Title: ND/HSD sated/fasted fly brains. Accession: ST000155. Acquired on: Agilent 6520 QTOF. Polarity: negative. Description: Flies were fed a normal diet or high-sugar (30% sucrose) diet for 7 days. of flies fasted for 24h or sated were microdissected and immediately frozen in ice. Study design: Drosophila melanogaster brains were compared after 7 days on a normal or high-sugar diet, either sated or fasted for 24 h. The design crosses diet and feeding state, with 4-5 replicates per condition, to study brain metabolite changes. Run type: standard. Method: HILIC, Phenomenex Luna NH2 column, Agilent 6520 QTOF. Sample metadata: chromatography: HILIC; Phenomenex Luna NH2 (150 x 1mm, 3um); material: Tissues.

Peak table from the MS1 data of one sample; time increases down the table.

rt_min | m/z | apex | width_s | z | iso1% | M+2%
13.39 | 188.903 | 6.9e2 | 16 | - | - | -
13.39 | 135.971 | 5.3e2 | 16 | - | - | -
13.40 | 235.181 | 8.0e2 | 27 | - | - | -
13.42 | 176.929 | 6.4e2 | 17 | - | - | -
13.44 | 214.918 | 7.6e2 | 11 | - | - | -
13.44 | 330.900 | 6.6e2 | 32 | - | - | -
13.45 | 258.919 | 6.3e2 | 21 | - | - | -
13.47 | 249.029 | 8.4e2 | 22 | - | - | -
13.47 | 220.888 | 5.1e2 | 14 | - | - | -
13.47 | 204.913 | 4.7e2 | 12 | - | - | -
13.49 | 270.882 | 9.6e2 | 10 | - | - | -
13.50 | 370.865 | 9.2e2 | 8 | - | - | -
13.50 | 983.996 | 6.1e2 | 17 | - | - | -
13.52 | 997.013 | 6.1e2 | 85 | - | - | -
13.52 | 294.888 | 5.5e2 | 12 | - | - | -
13.52 | 230.914 | 5.0e2 | 12 | - | - | -
13.60 | 248.872 | 5.2e2 | 14 | - | - | -
13.67 | 287.912 | 4.8e2 | 12 | - | - | -
13.72 | 327.017 | 5.3e2 | 12 | - | - | -
13.74 | 249.033 | 9.6e2 | 12 | - | - | -
13.74 | 968.013 | 6.7e2 | 11 | - | - | -
13.75 | 258.923 | 6.2e2 | 9 | - | - | -
13.75 | 212.909 | 5.6e2 | 9 | - | - | -
13.77 | 156.987 | 8.5e2 | 8 | - | - | -
13.80 | 214.917 | 6.9e2 | 14 | - | - | -
13.80 | 984.001 | 5.6e2 | 10 | - | - | -
13.82 | 287.909 | 5.4e2 | 16 | - | - | -
13.84 | 115.077 | 5.8e2 | 32 | - | - | -
13.84 | 174.058 | 4.8e2 | 44 | - | - | -
13.89 | 274.882 | 5.8e2 | 19 | - | - | -
13.97 | 270.883 | 9.8e2 | 8 | - | - | -
13.97 | 366.888 | 6.3e2 | 25 | - | - | -
14.00 | 270.929 | 1.2e3 | 14 | - | - | -
14.00 | 235.181 | 6.5e2 | 26 | - | - | -
14.00 | 233.043 | 6.3e2 | 34 | - | - | -
14.00 | 881.021 | 5.1e2 | 20 | - | - | -
14.02 | 325.020 | 1.0e3 | 9 | - | - | -
14.02 | 156.991 | 1.0e3 | 25 | - | - | -
14.04 | 196.904 | 8.5e2 | 16 | - | - | -
14.04 | 807.987 | 6.3e2 | 29 | - | - | -
14.04 | 268.902 | 5.9e2 | 10 | - | - | -
14.04 | 98.952 | 5.6e2 | 7 | - | - | -
14.05 | 249.030 | 1.0e3 | 10 | - | - | -
14.05 | 270.933 | 1.0e3 | 41 | - | - | -
14.05 | 691.976 | 1.0e3 | 20 | - | - | -
14.05 | 138.939 | 8.6e2 | 14 | - | - | -
14.05 | 193.056 | 8.3e2 | 21 | - | - | -
14.05 | 287.911 | 8.1e2 | 17 | - | - | -
14.05 | 354.854 | 6.2e2 | 9 | - | - | -
14.05 | 192.068 | 5.5e2 | 7 | - | - | -
14.05 | 230.913 | 5.3e2 | 29 | - | - | -
14.07 | 176.930 | 4.8e2 | 5 | - | - | -
14.07 | 256.235 | 4.8e2 | 29 | - | - | -
14.09 | 94.981 | 1.1e3 | 13 | - | - | -
14.09 | 121.030 | 6.7e2 | 14 | - | - | -
14.09 | 174.055 | 4.8e2 | 9 | - | - | -
14.10 | 258.922 | 1.1e3 | 29 | - | - | -
14.10 | 214.917 | 1.1e3 | 6 | - | - | -
14.10 | 112.986 | 5.8e2 | 11 | - | - | -
14.10 | 339.031 | 4.9e2 | 12 | - | - | -
14.12 | 274.882 | 7.2e2 | 15 | - | - | -
14.14 | 325.019 | 1.1e3 | 38 | - | - | -
14.15 | 193.052 | 7.4e2 | 6 | - | - | -
14.15 | 253.020 | 6.8e2 | 38 | - | - | -
14.15 | 308.838 | 5.3e2 | 5 | - | - | -
14.17 | 249.033 | 1.2e3 | 10 | - | - | -
14.17 | 272.880 | 5.3e2 | 20 | - | - | -
14.19 | 212.913 | 7.4e2 | 15 | - | - | -
14.19 | 807.982 | 5.0e2 | 12 | - | - | -
14.20 | 983.996 | 8.5e2 | 34 | - | - | -
14.20 | 214.913 | 7.3e2 | 6 | - | - | -
14.20 | 138.019 | 6.6e2 | 11 | - | - | -
14.22 | 171.137 | 7.8e2 | 8 | - | - | -
14.22 | 150.943 | 6.7e2 | 14 | - | - | -
14.24 | 171.138 | 1.1e3 | 47 | - | - | -
14.24 | 254.956 | 7.5e2 | 6 | - | - | -
14.25 | 294.888 | 8.3e2 | 25 | - | - | -
14.29 | 186.973 | 7.3e2 | 62 | - | - | -
14.29 | 135.969 | 4.8e2 | 20 | - | - | -
14.30 | 214.917 | 1.1e3 | 16 | - | - | -
14.30 | 293.891 | 8.8e2 | 30 | - | - | -
14.30 | 177.038 | 7.2e2 | 39 | - | - | -
14.34 | 194.901 | 6.9e2 | 13 | - | - | -
14.34 | 339.032 | 6.1e2 | 21 | - | - | -
14.34 | 285.049 | 6.0e2 | 18 | - | - | -
14.35 | 138.940 | 9.5e2 | 46 | - | - | -
14.35 | 220.886 | 8.8e2 | 37 | - | - | -
14.37 | 249.029 | 1.2e3 | 11 | - | - | -
14.37 | 227.201 | 6.2e2 | 36 | - | - | -
14.37 | 327.012 | 6.2e2 | 35 | - | - | -
14.37 | 958.968 | 5.6e2 | 29 | - | - | -
14.39 | 174.057 | 6.6e2 | 10 | - | - | -
14.39 | 997.015 | 4.9e2 | 59 | - | - | -
14.40 | 253.017 | 8.6e2 | 10 | - | - | -
14.40 | 354.852 | 6.6e2 | 40 | - | - | -
14.42 | 253.020 | 8.1e2 | 13 | - | - | -
14.42 | 115.074 | 5.4e2 | 9 | - | - | -
14.44 | 193.052 | 7.6e2 | 14 | - | - | -
14.44 | 330.899 | 7.3e2 | 14 | - | - | -
14.45 | 156.989 | 1.1e3 | 79 | - | - | -
14.45 | 285.099 | 1.1e3 | 45 | - | - | -
14.45 | 150.939 | 8.7e2 | 8 | - | - | -
14.45 | 196.903 | 7.5e2 | 21 | - | - | -
14.45 | 115.076 | 7.3e2 | 88 | - | - | -
14.45 | 261.056 | 5.6e2 | 36 | - | - | -
14.47 | 230.911 | 5.7e2 | 10 | - | - | -
14.47 | 230.856 | 5.0e2 | 6 | - | - | -
14.49 | 287.913 | 5.2e2 | 8 | - | - | -
14.49 | 192.070 | 5.1e2 | 26 | - | - | -
14.50 | 268.893 | 4.7e2 | 7 | - | - | -
14.52 | 214.912 | 9.6e2 | 8 | - | - | -
14.52 | 194.903 | 9.5e2 | 8 | - | - | -
14.52 | 173.077 | 6.2e2 | 107 | - | - | -
14.52 | 227.199 | 4.9e2 | 19 | - | - | -
14.54 | 272.879 | 6.1e2 | 18 | - | - | -
14.55 | 442.865 | 6.3e2 | 19 | - | - | -
14.59 | 330.902 | 8.3e2 | 44 | - | - | -
14.62 | 249.029 | 1.1e3 | 16 | - | - | -
14.64 | 134.934 | 5.9e2 | 23 | - | - | -
14.64 | 807.991 | 5.8e2 | 56 | - | - | -
14.65 | 270.930 | 1.1e3 | 29 | - | - | -
14.65 | 177.037 | 5.8e2 | 13 | - | - | -
14.67 | 214.914 | 9.2e2 | 8 | - | - | -
14.69 | 236.864 | 5.3e2 | 7 | - | - | -
14.72 | 253.021 | 7.6e2 | 32 | - | - | -
14.72 | 285.047 | 6.5e2 | 7 | - | - | -
14.72 | 261.057 | 4.9e2 | 17 | - | - | -
14.72 | 958.974 | 4.8e2 | 18 | - | - | -
14.74 | 150.942 | 7.7e2 | 41 | - | - | -
14.74 | 311.900 | 7.4e2 | 50 | - | - | -
14.75 | 294.890 | 7.7e2 | 18 | - | - | -
14.77 | 330.898 | 6.9e2 | 5 | - | - | -
14.77 | 186.975 | 6.7e2 | 19 | - | - | -
14.77 | 339.034 | 5.8e2 | 14 | - | - | -
14.79 | 192.956 | 8.9e2 | 25 | - | - | -
14.79 | 289.907 | 4.8e2 | 17 | - | - | -
14.80 | 287.911 | 8.9e2 | 70 | - | - | -
14.80 | 120.038 | 6.3e2 | 23 | - | - | -
14.80 | 272.880 | 5.5e2 | 6 | - | - | -
14.80 | 388.816 | 5.3e2 | 26 | - | - | -
14.82 | 230.912 | 5.9e2 | 15 | - | - | -
14.82 | 192.070 | 5.5e2 | 7 | - | - | -
14.87 | 285.102 | 6.8e2 | 11 | - | - | -
14.87 | 186.972 | 6.8e2 | 9 | - | - | -
14.87 | 256.232 | 5.1e2 | 6 | - | - | -
14.89 | 1034.995 | 1.1e3 | 14 | - | - | -
14.89 | 967.999 | 6.9e2 | 25 | - | - | -
14.89 | 268.901 | 6.6e2 | 19 | - | - | -
14.89 | 230.859 | 6.1e2 | 19 | - | - | -
14.89 | 430.833 | 5.8e2 | 13 | - | - | -
14.90 | 188.902 | 1.0e3 | 136 | - | - | -
14.90 | 794.008 | 6.0e2 | 12 | - | - | -
14.92 | 258.920 | 9.3e2 | 47 | - | - | -
14.92 | 121.029 | 8.1e2 | 86 | - | - | -
14.92 | 176.979 | 7.9e2 | 5 | - | - | -
14.94 | 246.887 | 5.6e2 | 7 | - | - | -
14.95 | 194.939 | 8.6e2 | 17 | - | - | -
15.00 | 308.840 | 5.0e2 | 9 | - | - | -
15.02 | 208.070 | 9.0e2 | 88 | - | - | -
15.02 | 192.068 | 6.0e2 | 16 | - | - | -
15.04 | 138.938 | 7.6e2 | 34 | - | - | -
15.04 | 272.880 | 6.7e2 | 7 | - | - | -
15.04 | 199.169 | 5.4e2 | 76 | - | - | -
15.04 | 339.039 | 5.1e2 | 8 | - | - | -
15.04 | 285.046 | 4.8e2 | 6 | - | - | -
15.05 | 196.904 | 9.7e2 | 22 | - | - | -
15.05 | 192.954 | 9.1e2 | 35 | - | - | -
15.05 | 354.859 | 5.9e2 | 12 | - | - | -
15.05 | 193.056 | 5.5e2 | 5 | - | - | -
15.07 | 177.037 | 5.2e2 | 13 | - | - | -
15.09 | 194.905 | 7.2e2 | 17 | - | - | -
15.09 | 155.061 | 5.2e2 | 28 | - | - | -
15.09 | 135.030 | 5.0e2 | 18 | - | - | -
15.09 | 236.860 | 4.7e2 | 22 | - | - | -
15.10 | 177.041 | 7.1e2 | 12 | - | - | -
15.10 | 312.895 | 6.3e2 | 11 | - | - | -
15.10 | 442.865 | 5.8e2 | 47 | - | - | -
15.12 | 249.029 | 1.0e3 | 24 | - | - | -
15.12 | 983.996 | 9.1e2 | 41 | - | - | -
15.14 | 212.911 | 1.2e3 | 21 | - | - | -
15.14 | 186.972 | 9.2e2 | 34 | - | - | -
15.14 | 327.015 | 6.2e2 | 16 | - | - | -
15.19 | 176.983 | 8.7e2 | 15 | - | - | -
15.22 | 258.920 | 1.2e3 | 44 | - | - | -
15.22 | 412.823 | 6.7e2 | 46 | - | - | -
15.24 | 285.096 | 7.7e2 | 13 | - | - | -
15.25 | 294.889 | 1.1e3 | 37 | - | - | -
15.25 | 248.870 | 9.6e2 | 14 | - | - | -
15.25 | 274.881 | 7.5e2 | 8 | - | - | -
15.27 | 270.931 | 9.8e2 | 57 | - | - | -
15.27 | 176.981 | 6.3e2 | 9 | - | - | -
15.27 | 330.905 | 5.2e2 | 8 | - | - | -
15.29 | 366.884 | 9.6e2 | 59 | - | - | -
15.29 | 193.050 | 7.4e2 | 10 | - | - | -
15.30 | 230.857 | 7.3e2 | 16 | - | - | -
15.30 | 272.879 | 5.6e2 | 6 | - | - | -
15.30 | 430.840 | 5.0e2 | 9 | - | - | -
15.32 | 236.859 | 7.2e2 | 12 | - | - | -
15.34 | 283.263 | 1.2e3 | 44 | - | - | -
15.35 | 312.898 | 7.1e2 | 18 | - | - | -
15.37 | 354.855 | 6.3e2 | 25 | - | - | -
15.37 | 177.038 | 5.6e2 | 8 | - | - | -
15.37 | 195.048 | 5.3e2 | 35 | - | - | -
15.37 | 330.897 | 5.2e2 | 23 | - | - | -
15.39 | 706.994 | 7.3e2 | 5 | - | - | -
15.39 | 1062.016 | 6.5e2 | 30 | - | - | -
15.39 | 327.017 | 6.1e2 | 12 | - | - | -
15.39 | 968.005 | 6.0e2 | 41 | - | - | -
15.42 | 193.054 | 6.2e2 | 19 | - | - | -
15.45 | 339.034 | 7.0e2 | 28 | - | - | -
15.45 | 174.058 | 6.0e2 | 51 | - | - | -
15.47 | 171.138 | 8.4e2 | 30 | - | - | -
15.47 | 196.904 | 7.8e2 | 17 | - | - | -
15.47 | 192.955 | 7.6e2 | 20 | - | - | -
15.47 | 212.914 | 6.8e2 | 22 | - | - | -
15.47 | 235.180 | 6.4e2 | 26 | - | - | -
15.49 | 248.972 | 1.2e3 | 8 | - | - | -
15.49 | 365.890 | 5.1e2 | 25 | - | - | -
15.50 | 194.904 | 7.4e2 | 5 | - | - | -
15.52 | 270.881 | 1.3e3 | 37 | - | - | -
15.59 | 150.944 | 5.2e2 | 12 | - | - | -
15.60 | 138.936 | 7.9e2 | 8 | - | - | -
15.60 | 177.039 | 5.1e2 | 4 | - | - | -
15.64 | 366.886 | 1.0e3 | 19 | - | - | -
15.65 | 956.974 | 1.3e3 | 74 | - | - | -
15.65 | 156.945 | 1.1e3 | 40 | - | - | -
15.67 | 156.989 | 7.2e2 | 12 | - | - | -
15.67 | 312.902 | 5.7e2 | 16 | - | - | -
15.67 | 396.865 | 5.3e2 | 20 | - | - | -
15.72 | 150.944 | 5.7e2 | 16 | - | - | -
15.72 | 135.027 | 4.9e2 | 8 | - | - | -
15.74 | 371.865 | 5.2e2 | 25 | - | - | -
15.77 | 346.876 | 5.8e2 | 44 | - | - | -
15.79 | 997.015 | 5.0e2 | 123 | - | - | -
15.80 | 150.940 | 5.8e2 | 8 | - | - | -
15.82 | 1031.981 | 5.3e2 | 56 | - | - | -
15.84 | 248.868 | 6.6e2 | 9 | - | - | -
15.87 | 366.883 | 7.2e2 | 9 | - | - | -
15.87 | 272.882 | 5.9e2 | 28 | - | - | -
15.87 | 339.031 | 5.6e2 | 13 | - | - | -
15.89 | 1015.982 | 1.1e3 | 5 | - | - | -
15.89 | 194.936 | 5.1e2 | 10 | - | - | -
15.89 | 908.053 | 4.9e2 | 14 | - | - | -
15.90 | 115.077 | 5.9e2 | 10 | - | - | -
15.92 | 293.893 | 1.0e3 | 12 | - | - | -
15.92 | 249.034 | 8.7e2 | 12 | - | - | -
15.92 | 196.992 | 4.8e2 | 11 | - | - | -
15.99 | 156.948 | 1.1e3 | 10 | - | - | -
15.99 | 253.022 | 5.9e2 | 8 | - | - | -
15.99 | 270.933 | 5.9e2 | 5 | - | - | -
15.99 | 235.183 | 5.1e2 | 13 | - | - | -
16.00 | 984.009 | 7.1e2 | 14 | - | - | -
16.02 | 339.036 | 6.4e2 | 9 | - | - | -
16.02 | 365.890 | 6.0e2 | 7 | - | - | -
16.04 | 354.851 | 8.0e2 | 12 | - | - | -
16.04 | 143.110 | 7.9e2 | 9 | - | - | -
16.04 | 156.987 | 5.9e2 | 20 | - | - | -
16.04 | 235.181 | 4.8e2 | 7 | - | - | -
16.07 | 967.999 | 7.3e2 | 37 | - | - | -
16.09 | 253.020 | 7.7e2 | 68 | - | - | -
16.09 | 268.900 | 6.1e2 | 15 | - | - | -
16.09 | 212.914 | 6.0e2 | 9 | - | - | -
16.09 | 272.877 | 4.9e2 | 10 | - | - | -
16.09 | 190.897 | 4.9e2 | 11 | - | - | -
16.10 | 138.938 | 9.8e2 | 26 | - | - | -
16.10 | 365.884 | 5.9e2 | 19 | - | - | -
16.12 | 283.265 | 7.4e2 | 39 | - | - | -
16.14 | 366.885 | 1.2e3 | 29 | - | - | -
16.14 | 270.883 | 1.0e3 | 13 | - | - | -
16.14 | 283.262 | 1.0e3 | 21 | - | - | -
16.14 | 287.912 | 9.0e2 | 14 | - | - | -
16.14 | 208.068 | 7.9e2 | 18 | - | - | -
16.14 | 396.861 | 7.8e2 | 5 | - | - | -
16.14 | 285.098 | 7.3e2 | 22 | - | - | -
16.14 | 137.935 | 5.9e2 | 31 | - | - | -
16.14 | 60.994 | 5.8e2 | 14 | - | - | -
16.14 | 346.872 | 5.0e2 | 15 | - | - | -
16.14 | 193.053 | 4.7e2 | 22 | - | - | -
16.15 | 150.937 | 1.1e3 | 12 | - | - | -
16.15 | 194.905 | 1.0e3 | 11 | - | - | -
16.15 | 116.963 | 7.5e2 | 12 | - | - | -
16.15 | 174.058 | 5.3e2 | 40 | - | - | -
16.17 | 1031.980 | 5.9e2 | 16 | - | - | -
16.20 | 196.903 | 9.6e2 | 34 | - | - | -
16.20 | 339.033 | 6.9e2 | 28 | - | - | -
16.20 | 152.929 | 5.9e2 | 14 | - | - | -
16.20 | 263.046 | 5.0e2 | 10 | - | - | -
16.20 | 346.878 | 4.7e2 | 16 | - | - | -
16.25 | 663.108 | 4.9e2 | 10 | - | - | -
16.27 | 327.015 | 5.6e2 | 16 | - | - | -
16.29 | 208.073 | 6.0e2 | 8 | - | - | -
16.30 | 227.199 | 4.7e2 | 6 | - | - | -
16.34 | 983.997 | 9.0e2 | 70 | - | - | -
16.34 | 1031.987 | 7.7e2 | 6 | - | - | -
16.34 | 261.057 | 6.6e2 | 8 | - | - | -
16.34 | 1062.020 | 6.5e2 | 5 | - | - | -
16.34 | 141.015 | 6.4e2 | 14 | - | - | -
16.34 | 881.027 | 5.5e2 | 7 | - | - | -
16.34 | 338.894 | 5.3e2 | 16 | - | - | -
16.34 | 908.056 | 5.1e2 | 7 | - | - | -
16.34 | 605.993 | 5.0e2 | 7 | - | - | -
16.35 | 156.948 | 1.2e3 | 13 | - | - | -
16.35 | 270.880 | 8.3e2 | 9 | - | - | -
16.39 | 442.863 | 6.8e2 | 44 | - | - | -
16.52 | 248.871 | 5.8e2 | 25 | - | - | -
16.59 | 194.906 | 1.0e3 | 11 | - | - | -
16.59 | 412.828 | 8.2e2 | 6 | - | - | -
16.60 | 212.914 | 6.7e2 | 19 | - | - | -
16.60 | 337.900 | 5.3e2 | 24 | - | - | -
16.62 | 490.804 | 5.5e2 | 12 | - | - | -
16.67 | 235.180 | 7.6e2 | 10 | - | - | -
16.67 | 339.037 | 7.5e2 | 29 | - | - | -
16.67 | 327.012 | 6.0e2 | 7 | - | - | -
16.67 | 155.060 | 5.7e2 | 9 | - | - | -
16.67 | 432.832 | 5.4e2 | 26 | - | - | -
16.69 | 283.265 | 8.4e2 | 31 | - | - | -
16.69 | 968.001 | 7.2e2 | 52 | - | - | -
16.69 | 196.994 | 5.8e2 | 38 | - | - | -
16.70 | 248.867 | 7.4e2 | 8 | - | - | -
16.70 | 365.888 | 7.1e2 | 22 | - | - | -
16.70 | 272.882 | 6.5e2 | 29 | - | - | -
16.70 | 208.070 | 6.1e2 | 24 | - | - | -
16.72 | 152.931 | 9.4e2 | 12 | - | - | -
16.72 | 171.138 | 8.2e2 | 27 | - | - | -
16.72 | 193.051 | 5.1e2 | 7 | - | - | -
16.72 | 313.926 | 4.9e2 | 8 | - | - | -
16.72 | 115.076 | 4.9e2 | 18 | - | - | -
16.74 | 121.030 | 9.1e2 | 23 | - | - | -
16.74 | 60.994 | 5.5e2 | 24 | - | - | -
16.74 | 220.888 | 4.8e2 | 10 | - | - | -
16.75 | 312.901 | 1.3e3 | 36 | - | - | -
16.75 | 196.906 | 1.2e3 | 13 | - | - | -
16.75 | 165.026 | 6.7e2 | 11 | - | - | -
16.75 | 208.072 | 5.4e2 | 11 | - | - | -
16.75 | 422.108 | 5.1e2 | 10 | - | - | -
16.77 | 312.986 | 6.0e2 | 8 | - | - | -
16.77 | 431.834 | 5.4e2 | 20 | - | - | -
16.77 | 193.055 | 5.1e2 | 9 | - | - | -
16.79 | 270.884 | 1.1e3 | 16 | - | - | -
16.79 | 1034.990 | 9.8e2 | 45 | - | - | -
16.79 | 138.937 | 7.9e2 | 16 | - | - | -
16.85 | 249.033 | 7.9e2 | 11 | - | - | -
16.87 | 177.039 | 7.5e2 | 14 | - | - | -
16.87 | 339.032 | 7.1e2 | 18 | - | - | -
16.87 | 444.861 | 5.1e2 | 44 | - | - | -
16.87 | 346.877 | 4.9e2 | 6 | - | - | -
16.89 | 490.805 | 6.3e2 | 9 | - | - | -
16.89 | 270.934 | 5.6e2 | 9 | - | - | -
16.95 | 312.898 | 8.6e2 | 8 | - | - | -
16.99 | 414.878 | 6.0e2 | 9 | - | - | -
17.02 | 348.871 | 5.9e2 | 21 | - | - | -
17.04 | 196.907 | 1.1e3 | 9 | - | - | -
17.04 | 186.973 | 7.7e2 | 35 | - | - | -
17.04 | 116.961 | 7.4e2 | 30 | - | - | -
17.04 | 397.868 | 6.9e2 | 12 | - | - | -
17.05 | 150.937 | 1.2e3 | 15 | - | - | -
17.05 | 353.855 | 8.8e2 | 26 | - | - | -
17.05 | 137.938 | 7.9e2 | 15 | - | - | -
17.05 | 165.023 | 7.8e2 | 10 | - | - | -
17.05 | 196.992 | 5.9e2 | 9 | - | - | -
17.05 | 997.004 | 4.9e2 | 11 | - | - | -
17.07 | 339.032 | 8.0e2 | 17 | - | - | -
17.07 | 444.863 | 6.0e2 | 12 | - | - | -
17.07 | 60.994 | 4.9e2 | 10 | - | - | -
17.09 | 174.059 | 5.2e2 | 20 | - | - | -
17.10 | 194.905 | 8.3e2 | 10 | - | - | -
17.10 | 327.014 | 6.7e2 | 18 | - | - | -
17.10 | 192.953 | 5.2e2 | 9 | - | - | -
17.10 | 208.070 | 5.2e2 | 10 | - | - | -
17.14 | 171.141 | 5.8e2 | 7 | - | - | -
17.15 | 249.034 | 9.7e2 | 10 | - | - | -
17.15 | 807.993 | 6.2e2 | 33 | - | - | -
17.15 | 534.808 | 4.7e2 | 22 | - | - | -
17.17 | 94.981 | 6.3e2 | 25 | - | - | -
17.17 | 235.177 | 5.9e2 | 7 | - | - | -
17.19 | 402.996 | 4.9e2 | 59 | - | - | -
17.24 | 285.099 | 6.3e2 | 9 | - | - | -
17.24 | 138.936 | 5.3e2 | 15 | - | - | -
17.25 | 192.903 | 8.8e2 | 59 | - | - | -
17.25 | 444.861 | 7.0e2 | 6 | - | - | -
17.25 | 290.909 | 5.5e2 | 34 | - | - | -
17.25 | 115.077 | 5.4e2 | 17 | - | - | -
17.25 | 248.869 | 5.1e2 | 7 | - | - | -
17.27 | 171.138 | 7.1e2 | 16 | - | - | -
17.27 | 350.854 | 5.0e2 | 9 | - | - | -
17.29 | 283.264 | 8.8e2 | 14 | - | - | -
17.29 | 414.865 | 5.8e2 | 8 | - | - | -
17.29 | 313.927 | 5.3e2 | 20 | - | - | -
17.29 | 174.057 | 4.9e2 | 29 | - | - | -
17.30 | 253.020 | 9.6e2 | 25 | - | - | -
17.30 | 338.897 | 7.4e2 | 33 | - | - | -
17.30 | 367.885 | 6.5e2 | 12 | - | - | -
17.30 | 1015.983 | 5.0e2 | 20 | - | - | -
17.32 | 270.887 | 1.1e3 | 27 | - | - | -
17.32 | 192.905 | 1.0e3 | 7 | - | - | -
17.32 | 327.018 | 9.7e2 | 13 | - | - | -
17.32 | 212.916 | 6.2e2 | 7 | - | - | -
17.34 | 354.855 | 1.1e3 | 40 | - | - | -
17.34 | 276.878 | 5.9e2 | 14 | - | - | -
17.34 | 196.992 | 5.1e2 | 9 | - | - | -
